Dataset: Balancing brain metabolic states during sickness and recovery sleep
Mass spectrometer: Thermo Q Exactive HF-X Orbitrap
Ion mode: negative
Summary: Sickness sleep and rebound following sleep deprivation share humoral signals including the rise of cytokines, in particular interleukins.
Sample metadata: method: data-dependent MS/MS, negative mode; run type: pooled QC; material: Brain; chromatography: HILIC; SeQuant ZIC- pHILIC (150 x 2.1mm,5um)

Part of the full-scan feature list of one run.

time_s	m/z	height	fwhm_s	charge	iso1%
424	70.9460	7.9e5	12	-	-
424	210.9315	6.0e5	16	-	-
424	178.0542	5.3e5	26	-	-
425	134.8922	1.5e6	9	1	18
425	136.8982	1.0e6	7	-	-
425	72.9430	6.9e5	13	-	-
425	228.0093	6.7e5	11	-	-
425	215.0327	6.3e5	13	-	-
426	122.0854	4.1e6	5	-	-
426	147.0298	2.5e6	13	-	-
426	142.9984	2.0e6	11	1	7
426	226.0123	1.7e6	13	-	-
426	134.8976	1.3e6	13	-	-
426	134.8820	1.3e6	7	-	-
426	252.0658	1.1e6	8	-	-
426	99.0086	9.7e5	21	-	-
426	112.9879	8.2e5	6	-	-
426	118.9180	7.6e5	83	-	-
426	372.9704	6.9e5	29	-	-
427	134.8985	8.5e5	12	-	-
427	187.0378	5.0e5	6	-	-
428	134.8811	6.5e5	5	-	-
429	116.0716	5.9e6	8	-	-
429	138.0194	4.0e6	8	-	-
430	122.0853	4.7e6	5	-	-
430	174.9565	1.6e6	4	-	-
430	76.9699	9.1e5	7	-	-
431	115.0763	5.3e6	8	-	-
431	157.1232	4.5e6	8	-	-
431	333.0954	5.7e5	9	-	-
434	115.0763	5.2e6	4	-	-
434	272.8830	1.7e6	29	-	-
434	115.0399	1.0e6	79	-	-
435	117.9285	3.6e6	15	1	7
435	216.8536	2.9e6	27	-	-
435	294.8308	2.1e6	25	1	26
435	195.9056	1.3e6	33	-	-
435	151.0610	1.3e6	10	-	-
435	85.0294	1.2e6	24	-	-
435	166.9935	1.2e6	19	-	-
